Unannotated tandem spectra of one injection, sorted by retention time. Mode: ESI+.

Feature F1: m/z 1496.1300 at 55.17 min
735.651 ... 100%
761.660 ... 100%
762.706 ... 67%
734.665 ... 63%
760.641 ... 54%
736.667 ... 43%
748.664 ... 24%
1437.171 ... 18%
749.680 ... 15%
775.675 ... 12%
776.785 ... 12%
750.734 ... 8%
774.660 ... 7%
944.716 ... 6%
919.835 ... 5%
918.940 ... 5%
945.754 ... 4%
763.506 ... 3%

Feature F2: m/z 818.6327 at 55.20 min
760.655 ... 100%
633.627 ... 89%
677.618 ... 52%
759.591 ... 38%
184.023 ... 31%
800.553 ... 29%
758.539 ... 11%
775.590 ... 8%
676.526 ... 6%
774.600 ... 6%
632.981 ... 3%

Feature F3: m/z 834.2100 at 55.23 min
774.612 ... 100%
775.617 ... 51%
371.111 ... 30%
184.012 ... 28%
355.103 ... 21%
429.111 ... 20%
445.135 ... 18%
650.618 ... 15%
773.675 ... 10%
651.626 ... 9%
341.023 ... 7%
266.991 ... 6%
649.614 ... 6%
281.071 ... 4%

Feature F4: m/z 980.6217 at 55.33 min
962.884 ... 100%
429.218 ... 61%
963.761 ... 50%
920.795 ... 49%
756.976 ... 46%
503.270 ... 42%
679.650 ... 41%
355.149 ... 40%
623.843 ... 34%
827.663 ... 34%
610.422 ... 33%
786.719 ... 33%
712.241 ... 31%
857.969 ... 31%
670.767 ... 30%
370.177 ... 25%
287.323 ... 24%
713.632 ... 24%
724.657 ... 23%
661.647 ... 22%
948.660 ... 22%
637.594 ... 22%

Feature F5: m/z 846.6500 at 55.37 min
705.688 ... 100%
184.013 ... 90%
661.713 ... 61%
787.648 ... 44%
828.672 ... 27%
786.638 ... 15%
788.562 ... 10%
660.663 ... 7%
829.826 ... 7%
775.755 ... 6%
663.654 ... 5%
564.344 ... 5%
706.464 ... 3%
562.306 ... 3%
810.801 ... 3%
659.974 ... 3%
590.604 ... 3%

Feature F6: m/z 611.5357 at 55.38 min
279.285 ... 100%
283.304 ... 89%
356.114 ... 74%
355.119 ... 57%
593.580 ... 50%
284.297 ... 33%
357.105 ... 30%
311.350 ... 23%
255.261 ... 16%
312.326 ... 10%
313.305 ... 8%
594.472 ... 7%
221.180 ... 6%
281.170 ... 6%
578.146 ... 6%
282.091 ... 5%
371.186 ... 5%
537.690 ... 5%
267.033 ... 4%
229.257 ... 4%
261.321 ... 4%
295.290 ... 4%

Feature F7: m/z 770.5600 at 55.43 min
629.587 ... 100%
184.008 ... 19%
628.631 ... 10%
711.527 ... 10%
627.635 ... 4%

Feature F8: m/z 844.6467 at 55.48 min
659.679 ... 100%
786.694 ... 84%
826.879 ... 20%
703.779 ... 16%
184.110 ... 6%
605.775 ... 6%
784.581 ... 6%
658.811 ... 6%
785.630 ... 5%
809.788 ... 5%
801.673 ... 5%
762.782 ... 4%
563.251 ... 3%

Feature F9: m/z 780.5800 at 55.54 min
391.258 ... 100%
390.291 ... 74%
392.259 ... 42%
721.520 ... 40%
762.642 ... 31%
389.337 ... 16%
639.681 ... 7%
184.005 ... 7%
761.751 ... 6%
597.548 ... 6%
394.352 ... 6%
393.250 ... 4%
395.402 ... 3%

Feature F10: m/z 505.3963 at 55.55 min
447.286 ... 100%
184.072 ... 76%
163.014 ... 57%
169.792 ... 42%
496.527 ... 41%
94.906 ... 41%
326.305 ... 40%
148.090 ... 37%
343.072 ... 36%
142.925 ... 35%
141.856 ... 33%

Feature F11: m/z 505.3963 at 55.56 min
487.528 ... 100%
447.373 ... 43%
460.196 ... 37%
488.420 ... 28%
445.402 ... 24%
283.075 ... 13%
489.237 ... 13%
417.195 ... 9%
469.528 ... 8%
462.415 ... 7%
446.425 ... 7%
364.305 ... 6%
362.361 ... 6%
425.673 ... 6%
184.143 ... 6%
379.408 ... 5%
223.126 ... 5%
461.485 ... 5%
407.349 ... 5%
417.967 ... 5%
181.138 ... 4%
253.004 ... 4%

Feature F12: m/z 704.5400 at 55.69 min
184.072 ... 100%
340.292 ... 76%
341.294 ... 51%
339.288 ... 47%
314.276 ... 13%
365.263 ... 13%
185.076 ... 10%
313.272 ... 10%
364.260 ... 8%
315.279 ... 8%
366.266 ... 8%
267.286 ... 5%
266.283 ... 4%
686.534 ... 4%

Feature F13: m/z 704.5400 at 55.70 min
365.299 ... 100%
364.306 ... 70%
366.283 ... 59%
686.628 ... 46%
340.329 ... 30%
341.347 ... 21%
391.321 ... 19%
339.332 ... 17%
184.080 ... 15%
392.305 ... 14%
390.329 ... 12%
314.276 ... 4%

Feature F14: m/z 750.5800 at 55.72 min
183.993 ... 100%
626.560 ... 37%
184.987 ... 28%
364.267 ... 22%
390.295 ... 18%
732.580 ... 11%
387.294 ... 10%
185.991 ... 8%
707.615 ... 7%
625.587 ... 6%
652.491 ... 4%
691.607 ... 3%
361.332 ... 3%

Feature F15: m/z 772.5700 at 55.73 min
184.072 ... 100%
729.478 ... 11%
185.076 ... 10%
146.981 ... 7%
589.507 ... 5%
164.007 ... 4%
186.077 ... 4%
713.512 ... 4%
631.487 ... 4%
631.571 ... 3%

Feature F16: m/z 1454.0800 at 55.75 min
735.659 ... 100%
719.642 ... 84%
720.623 ... 70%
734.688 ... 53%
736.642 ... 51%
718.623 ... 41%
748.648 ... 16%
733.769 ... 10%
749.738 ... 10%
750.771 ... 9%
902.755 ... 8%
918.901 ... 8%
706.804 ... 8%
733.140 ... 6%
1395.270 ... 4%

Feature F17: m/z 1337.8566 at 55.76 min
1320.350 ... 100%
956.822 ... 74%
955.938 ... 48%
1289.637 ... 48%
1302.410 ... 34%
970.704 ... 32%
969.820 ... 30%
1115.194 ... 30%
972.051 ... 29%
858.854 ... 29%
681.373 ... 29%
632.706 ... 27%
906.959 ... 26%
592.506 ... 24%
562.588 ... 23%
976.044 ... 22%
1171.972 ... 21%
856.747 ... 20%
854.847 ... 20%
683.468 ... 20%
765.838 ... 19%
1048.994 ... 19%

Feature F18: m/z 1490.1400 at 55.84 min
756.695 ... 100%
732.718 ... 32%
573.639 ... 31%
734.725 ... 30%
748.779 ... 25%
697.509 ... 23%
704.719 ... 22%
758.753 ... 22%
757.682 ... 21%
771.709 ... 20%
760.815 ... 19%
772.721 ... 18%
970.841 ... 17%
786.628 ... 16%
1431.209 ... 16%
770.707 ... 16%
730.639 ... 16%
969.887 ... 14%
756.026 ... 10%
719.579 ... 10%
718.686 ... 8%
1180.904 ... 8%

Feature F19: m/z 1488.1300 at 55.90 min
770.698 ... 100%
718.710 ... 86%
1429.196 ... 40%
769.719 ... 28%
784.839 ... 26%
732.521 ... 25%
729.799 ... 23%
754.713 ... 17%
587.695 ... 16%
756.787 ... 15%
953.821 ... 15%
751.773 ... 13%
848.430 ... 13%
1337.103 ... 12%
786.990 ... 12%
603.971 ... 11%
723.647 ... 10%
883.610 ... 10%
697.127 ... 10%
1401.252 ... 8%
478.301 ... 7%
740.846 ... 6%

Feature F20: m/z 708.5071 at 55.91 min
551.326 ... 100%
495.264 ... 92%
607.389 ... 46%
184.072 ... 10%
439.202 ... 8%
663.450 ... 7%

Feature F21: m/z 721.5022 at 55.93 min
184.072 ... 100%
185.076 ... 32%
186.077 ... 30%
187.080 ... 5%
305.944 ... 3%

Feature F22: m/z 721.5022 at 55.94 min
183.988 ... 100%
663.571 ... 43%
184.972 ... 43%
186.097 ... 35%
704.661 ... 12%
364.293 ... 10%
659.692 ... 9%
705.519 ... 9%
677.687 ... 8%
679.565 ... 7%
553.626 ... 7%
581.598 ... 7%
598.716 ... 6%
481.465 ... 6%
580.983 ... 5%
687.680 ... 4%
599.717 ... 3%
361.381 ... 3%

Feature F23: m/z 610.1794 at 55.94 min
355.068 ... 100%
285.008 ... 30%
221.083 ... 28%
299.060 ... 20%
149.044 ... 17%
281.050 ... 15%
239.094 ... 14%
400.983 ... 12%
415.035 ... 10%
418.993 ... 7%
344.975 ... 5%
266.998 ... 5%
167.054 ... 4%

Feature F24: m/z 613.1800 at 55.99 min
357.065 ... 100%
358.066 ... 97%
356.068 ... 88%
355.068 ... 45%
221.083 ... 35%
149.044 ... 32%
287.005 ... 31%
285.008 ... 29%
286.008 ... 24%
222.083 ... 24%
301.057 ... 19%
300.061 ... 18%
223.079 ... 17%
403.980 ... 16%
239.093 ... 15%
288.005 ... 15%
299.060 ... 13%
402.980 ... 13%
282.050 ... 13%
418.033 ... 13%
283.047 ... 12%
281.049 ... 12%

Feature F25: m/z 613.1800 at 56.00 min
357.049 ... 100%
358.026 ... 68%
356.078 ... 67%
355.099 ... 44%
580.115 ... 9%
373.084 ... 5%
596.158 ... 5%
221.022 ... 5%
283.015 ... 5%
374.078 ... 5%
372.076 ... 4%
579.173 ... 4%
281.005 ... 4%
282.012 ... 4%
223.012 ... 4%
222.016 ... 3%

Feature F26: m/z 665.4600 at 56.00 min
553.332 ... 100%
497.269 ... 73%
496.267 ... 53%
609.393 ... 53%
552.329 ... 46%
608.391 ... 9%
495.262 ... 8%
551.325 ... 6%
441.207 ... 6%
440.208 ... 4%
184.072 ... 3%

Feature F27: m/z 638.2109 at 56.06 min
619.690 ... 100%
519.284 ... 91%
620.630 ... 88%
355.067 ... 73%
621.485 ... 69%
429.218 ... 52%
581.337 ... 50%
309.240 ... 48%
283.229 ... 46%
311.339 ... 40%
592.875 ... 36%
582.323 ... 25%
575.635 ... 25%
602.824 ... 20%
183.133 ... 19%
578.468 ... 19%
381.354 ... 17%
518.309 ... 17%
310.367 ... 16%
603.646 ... 15%
279.273 ... 14%
593.786 ... 13%

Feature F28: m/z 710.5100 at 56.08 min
553.332 ... 100%
497.269 ... 70%
496.266 ... 65%
292.298 ... 63%
552.329 ... 58%
609.394 ... 58%
608.390 ... 19%
665.457 ... 14%
495.263 ... 13%
551.323 ... 7%
441.207 ... 6%
440.204 ... 5%
184.072 ... 4%

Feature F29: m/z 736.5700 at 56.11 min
184.072 ... 100%
185.076 ... 25%
186.077 ... 10%

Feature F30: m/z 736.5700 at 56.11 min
183.999 ... 100%
185.007 ... 30%
186.004 ... 11%
295.306 ... 4%
294.320 ... 4%

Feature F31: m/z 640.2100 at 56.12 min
622.743 ... 100%
307.285 ... 65%
311.241 ... 52%
357.221 ... 38%
327.251 ... 37%
283.264 ... 36%
621.705 ... 34%
623.372 ... 30%
328.328 ... 29%
355.129 ... 28%
312.351 ... 27%
313.198 ... 21%
383.410 ... 20%
582.372 ... 16%
594.627 ... 15%
431.221 ... 14%
455.794 ... 14%
460.329 ... 13%
355.933 ... 11%
143.077 ... 11%
135.129 ... 11%
290.351 ... 11%

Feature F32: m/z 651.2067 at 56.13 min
633.575 ... 100%
341.359 ... 86%
595.497 ... 50%
632.726 ... 45%
367.350 ... 35%
587.608 ... 27%
184.041 ... 21%
157.086 ... 21%
606.707 ... 18%
173.160 ... 17%
605.891 ... 16%
171.104 ... 15%
563.456 ... 14%
364.242 ... 14%
588.673 ... 14%
333.319 ... 14%
369.396 ... 12%
197.143 ... 12%
419.386 ... 11%
351.227 ... 11%
149.073 ... 10%
247.154 ... 10%

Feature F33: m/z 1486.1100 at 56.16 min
736.652 ... 100%
718.769 ... 81%
735.808 ... 70%
749.667 ... 62%
750.727 ... 57%
768.683 ... 41%
733.656 ... 40%
849.800 ... 39%
763.849 ... 37%
1373.907 ... 32%
748.857 ... 32%
916.953 ... 32%
934.872 ... 31%
732.728 ... 30%
751.627 ... 29%
1450.232 ... 28%
920.637 ... 27%
734.691 ... 27%
737.726 ... 27%
1118.261 ... 27%
1232.277 ... 24%
795.032 ... 23%

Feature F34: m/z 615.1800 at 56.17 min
358.066 ... 100%
357.066 ... 64%
359.063 ... 56%
287.005 ... 47%
360.064 ... 45%
288.005 ... 34%
223.079 ... 29%
356.069 ... 29%
149.044 ... 25%
151.041 ... 23%
286.008 ... 23%
289.003 ... 21%
301.057 ... 21%
222.084 ... 19%
221.083 ... 18%
302.058 ... 17%
224.081 ... 16%
284.047 ... 15%
283.047 ... 15%
241.090 ... 13%
285.008 ... 12%
403.980 ... 12%

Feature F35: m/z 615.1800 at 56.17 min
358.057 ... 100%
357.055 ... 62%
359.047 ... 61%
360.033 ... 49%
356.067 ... 23%
582.146 ... 15%
355.061 ... 9%
374.092 ... 6%
598.336 ... 6%
283.045 ... 5%
284.019 ... 5%
375.161 ... 4%
223.079 ... 4%
597.616 ... 4%
373.160 ... 3%
285.096 ... 3%

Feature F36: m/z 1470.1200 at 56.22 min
735.627 ... 100%
736.680 ... 80%
734.627 ... 55%
749.626 ... 22%
748.617 ... 18%
750.646 ... 10%
1411.228 ... 8%
919.953 ... 5%
918.773 ... 4%
737.522 ... 4%
820.748 ... 4%
761.784 ... 3%
721.779 ... 3%
917.754 ... 3%

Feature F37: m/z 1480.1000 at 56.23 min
761.658 ... 100%
719.670 ... 74%
760.668 ... 72%
762.773 ... 63%
718.660 ... 45%
720.660 ... 42%
732.608 ... 35%
734.703 ... 24%
775.767 ... 23%
746.575 ... 19%
748.737 ... 16%
944.579 ... 14%
776.790 ... 11%
735.723 ... 10%
1421.241 ... 9%
745.697 ... 9%
774.673 ... 8%
733.692 ... 8%
736.677 ... 6%
902.836 ... 6%
697.692 ... 6%
945.862 ... 5%

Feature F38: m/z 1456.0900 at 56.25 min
735.758 ... 100%
736.864 ... 94%
719.689 ... 59%
720.772 ... 50%
734.827 ... 46%
721.790 ... 46%
722.763 ... 31%
737.764 ... 27%
749.649 ... 25%
738.714 ... 16%
1438.217 ... 15%
919.786 ... 14%
751.817 ... 13%
904.845 ... 12%
718.954 ... 12%
1397.738 ... 10%
750.664 ... 10%
748.769 ... 9%
754.712 ... 8%
728.717 ... 8%
915.807 ... 7%
920.726 ... 7%

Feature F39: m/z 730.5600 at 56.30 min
184.072 ... 100%
340.291 ... 18%
341.294 ... 11%
339.288 ... 10%
266.282 ... 5%
366.305 ... 4%
124.999 ... 3%

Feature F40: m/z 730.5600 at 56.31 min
391.291 ... 100%
392.289 ... 64%
390.337 ... 62%
589.647 ... 40%
712.634 ... 40%
365.299 ... 28%
340.316 ... 23%
366.296 ... 22%
364.297 ... 16%
341.303 ... 15%
339.302 ... 13%
184.057 ... 11%
367.320 ... 5%
681.203 ... 4%
711.686 ... 4%

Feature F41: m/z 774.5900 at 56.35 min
731.541 ... 100%
184.000 ... 85%
633.571 ... 18%
237.006 ... 9%
651.600 ... 8%
414.257 ... 6%
390.297 ... 4%
732.489 ... 4%
481.241 ... 3%

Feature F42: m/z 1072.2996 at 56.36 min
1037.443 ... 100%
355.074 ... 62%
503.175 ... 35%
429.149 ... 32%
1036.805 ... 17%
281.143 ... 14%
445.185 ... 14%
341.061 ... 13%
371.178 ... 10%
1035.963 ... 9%
577.233 ... 7%
799.144 ... 5%
267.155 ... 5%
415.212 ... 4%
1020.527 ... 4%

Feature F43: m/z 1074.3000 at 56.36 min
1039.406 ... 100%
1038.723 ... 47%
355.111 ... 34%
429.163 ... 16%
503.259 ... 16%
357.071 ... 15%
356.064 ... 14%
505.149 ... 14%
504.165 ... 13%
371.220 ... 11%
431.205 ... 9%
430.209 ... 8%
578.233 ... 8%
1056.805 ... 8%
445.249 ... 7%
342.009 ... 7%
1023.244 ... 7%
1037.515 ... 5%
446.186 ... 5%
817.321 ... 5%
281.034 ... 5%
283.022 ... 4%

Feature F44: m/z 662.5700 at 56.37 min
645.652 ... 100%
644.671 ... 74%
607.507 ... 33%
599.476 ... 33%
606.630 ... 32%
617.473 ... 31%
313.307 ... 19%
309.336 ... 17%
237.242 ... 16%
627.745 ... 11%
340.351 ... 10%
647.553 ... 8%
269.139 ... 7%
294.246 ... 7%
602.693 ... 7%
287.300 ... 6%
221.083 ... 6%
351.677 ... 5%
339.337 ... 5%
341.213 ... 5%
191.047 ... 5%
141.122 ... 4%

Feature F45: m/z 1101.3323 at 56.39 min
355.169 ... 100%
1039.413 ... 74%
341.077 ... 65%
502.918 ... 52%
371.230 ... 46%
356.100 ... 45%
429.211 ... 43%
281.107 ... 39%
356.954 ... 39%
505.222 ... 33%
431.220 ... 27%
445.221 ... 26%
446.150 ... 25%
447.209 ... 22%
430.151 ... 22%
504.220 ... 21%
282.200 ... 16%
372.257 ... 16%
680.512 ... 14%
373.115 ... 13%
251.019 ... 13%
325.131 ... 13%

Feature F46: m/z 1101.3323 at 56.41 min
355.077 ... 100%
1038.308 ... 61%
356.095 ... 53%
504.125 ... 48%
429.067 ... 45%
281.016 ... 34%
371.131 ... 28%
445.179 ... 24%
498.361 ... 23%
430.053 ... 22%
503.068 ... 21%
341.081 ... 21%
578.144 ... 14%
281.991 ... 13%
341.996 ... 12%
1083.885 ... 11%
372.137 ... 10%
577.097 ... 10%
446.173 ... 10%
1082.766 ... 10%
325.089 ... 9%
266.957 ... 8%

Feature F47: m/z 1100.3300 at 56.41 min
355.110 ... 100%
429.142 ... 54%
503.182 ... 47%
281.053 ... 29%
1037.259 ... 28%
445.160 ... 27%
341.048 ... 26%
371.082 ... 20%
519.174 ... 11%
267.079 ... 10%
576.961 ... 9%
325.037 ... 7%
498.497 ... 7%
415.046 ... 6%
1082.110 ... 5%
251.159 ... 4%
1021.599 ... 4%
799.277 ... 4%
593.252 ... 3%
1036.137 ... 3%
1067.889 ... 3%

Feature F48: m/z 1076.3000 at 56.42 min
1041.377 ... 100%
1040.570 ... 43%
431.197 ... 20%
505.153 ... 19%
355.215 ... 17%
343.070 ... 13%
357.045 ... 12%
503.207 ... 10%
449.220 ... 10%
429.100 ... 10%
430.133 ... 9%
356.206 ... 9%
1039.647 ... 8%
1024.954 ... 7%
371.279 ... 7%
447.240 ... 7%
342.105 ... 7%
359.125 ... 7%
281.034 ... 6%
506.147 ... 6%
269.078 ... 5%
504.294 ... 5%

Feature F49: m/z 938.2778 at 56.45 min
429.075 ... 100%
355.066 ... 55%
889.374 ... 44%
903.271 ... 39%
445.256 ... 21%
888.728 ... 15%
878.604 ... 13%
281.108 ... 13%
341.081 ... 12%
904.359 ... 12%
519.192 ... 10%
503.142 ... 9%
651.347 ... 8%
429.982 ... 7%
593.319 ... 7%
654.241 ... 5%
614.628 ... 5%
357.292 ... 5%
667.379 ... 4%
681.450 ... 4%
371.184 ... 4%
872.870 ... 4%

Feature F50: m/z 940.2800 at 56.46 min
891.230 ... 100%
905.251 ... 90%
355.109 ... 44%
431.198 ... 29%
447.244 ... 26%
430.153 ... 20%
616.677 ... 20%
357.232 ... 19%
883.051 ... 17%
429.111 ... 15%
598.868 ... 14%
356.154 ... 13%
890.245 ... 12%
910.656 ... 11%
371.207 ... 10%
923.002 ... 9%
552.711 ... 9%
445.143 ... 9%
579.313 ... 8%
669.293 ... 8%
743.389 ... 7%
891.989 ... 7%

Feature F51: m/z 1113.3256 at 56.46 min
799.591 ... 100%
1053.941 ... 85%
1094.979 ... 83%
1079.903 ... 78%
806.563 ... 68%
1050.873 ... 64%
431.191 ... 59%
809.804 ... 56%
1095.967 ... 53%
960.942 ... 52%
502.493 ... 52%
1068.891 ... 51%
774.468 ... 45%
1013.398 ... 41%
971.706 ... 40%
518.443 ... 38%
725.527 ... 37%
610.020 ... 36%
504.381 ... 35%
626.479 ... 29%
480.298 ... 29%
621.381 ... 28%

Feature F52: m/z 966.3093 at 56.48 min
429.091 ... 100%
355.035 ... 67%
889.240 ... 31%
371.096 ... 21%
445.169 ... 20%
341.001 ... 15%
281.057 ... 15%
903.354 ... 14%
947.889 ... 10%
267.025 ... 10%
503.171 ... 10%
577.252 ... 9%
948.968 ... 9%
519.169 ... 7%
888.091 ... 6%

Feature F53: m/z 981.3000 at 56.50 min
892.934 ... 100%
281.074 ... 80%
915.743 ... 67%
899.926 ... 59%
842.611 ... 52%
341.238 ... 51%
945.912 ... 45%
849.531 ... 44%
648.725 ... 41%
370.284 ... 39%
687.669 ... 37%
895.628 ... 35%
816.260 ... 34%
429.712 ... 32%
920.033 ... 31%
362.229 ... 22%
797.676 ... 21%
951.815 ... 20%
266.175 ... 20%
874.474 ... 17%
283.225 ... 12%

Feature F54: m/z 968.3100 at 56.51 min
429.204 ... 100%
431.081 ... 66%
355.056 ... 57%
357.113 ... 56%
356.086 ... 47%
891.379 ... 40%
430.133 ... 36%
447.137 ... 30%
905.427 ... 29%
890.411 ... 26%
267.121 ... 17%
325.015 ... 15%
371.402 ... 15%
521.345 ... 14%
875.294 ... 14%
343.138 ... 14%
904.525 ... 13%
446.096 ... 12%
504.264 ... 11%
445.102 ... 10%
341.037 ... 9%
342.020 ... 9%

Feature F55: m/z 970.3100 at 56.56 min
893.383 ... 100%
357.136 ... 73%
431.206 ... 51%
428.989 ... 45%
907.344 ... 44%
355.136 ... 42%
433.112 ... 33%
432.274 ... 32%
447.181 ... 26%
430.250 ... 26%
358.037 ... 21%
284.043 ... 18%
356.138 ... 18%
223.151 ... 16%
834.959 ... 16%
951.871 ... 16%
611.195 ... 15%
700.842 ... 15%
373.174 ... 12%
523.473 ... 12%
901.736 ... 11%
344.928 ... 11%

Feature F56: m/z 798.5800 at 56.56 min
657.665 ... 100%
184.061 ... 24%
656.750 ... 16%
755.581 ... 11%
655.667 ... 9%
185.061 ... 5%
738.657 ... 5%
739.589 ... 3%

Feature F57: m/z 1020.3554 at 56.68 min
1002.892 ... 100%
1002.033 ... 46%
736.044 ... 40%
593.367 ... 36%
959.997 ... 32%
637.245 ... 31%
961.082 ... 27%
945.122 ... 26%
628.494 ... 25%
878.825 ... 25%
938.974 ... 24%
633.702 ... 24%
918.979 ... 24%
560.629 ... 23%
277.094 ... 23%
889.650 ... 23%
836.596 ... 23%
385.397 ... 23%
731.967 ... 22%
392.428 ... 22%
1003.962 ... 21%
339.335 ... 21%

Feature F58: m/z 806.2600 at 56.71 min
237.078 ... 100%
184.072 ... 29%
238.078 ... 27%
239.074 ... 27%
311.096 ... 6%
163.060 ... 3%
313.094 ... 3%

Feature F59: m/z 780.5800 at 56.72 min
639.610 ... 100%
393.326 ... 20%
392.336 ... 17%
762.667 ... 9%
394.343 ... 9%
388.325 ... 8%
391.343 ... 8%
721.561 ... 7%
390.324 ... 6%
389.357 ... 6%
387.331 ... 5%
640.281 ... 5%

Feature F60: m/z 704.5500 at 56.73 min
184.072 ... 100%
340.291 ... 42%
341.294 ... 25%
339.288 ... 25%
563.536 ... 23%
185.076 ... 10%
365.262 ... 7%
314.275 ... 5%
313.272 ... 4%
364.259 ... 4%
366.265 ... 4%

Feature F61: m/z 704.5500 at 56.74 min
563.585 ... 100%
365.262 ... 36%
364.263 ... 22%
366.240 ... 21%
686.604 ... 15%
340.290 ... 11%
184.021 ... 9%
341.293 ... 6%
339.269 ... 5%
391.291 ... 5%
392.272 ... 5%
390.280 ... 3%

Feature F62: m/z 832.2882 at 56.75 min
184.072 ... 100%
649.511 ... 76%
146.981 ... 32%
237.078 ... 27%
773.506 ... 9%
627.531 ... 8%
576.381 ... 6%
355.068 ... 6%
341.304 ... 5%
185.077 ... 5%
622.478 ... 5%
285.006 ... 5%
316.842 ... 5%
145.081 ... 4%
270.745 ... 4%
183.858 ... 4%
161.124 ... 4%
422.861 ... 4%
303.159 ... 4%
604.567 ... 4%
92.953 ... 4%
559.364 ... 4%

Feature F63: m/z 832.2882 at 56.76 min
773.583 ... 100%
755.256 ... 31%
649.619 ... 16%
772.669 ... 15%
355.051 ... 10%
647.632 ... 10%
237.083 ... 6%
184.103 ... 6%
814.021 ... 4%
478.420 ... 4%

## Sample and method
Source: Mus musculus
MS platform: LTQ Orbitrap Velos
Study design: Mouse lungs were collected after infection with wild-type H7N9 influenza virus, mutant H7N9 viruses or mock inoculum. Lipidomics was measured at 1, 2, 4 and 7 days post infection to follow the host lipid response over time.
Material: lung
Time: 7 days
Method: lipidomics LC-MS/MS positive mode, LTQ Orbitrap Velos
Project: Mouse lung lipidome response to a wild type infectious clone of H7N9 Influenza virus and mutants
Keywords: omics, lipidomics, H7N9
MassIVE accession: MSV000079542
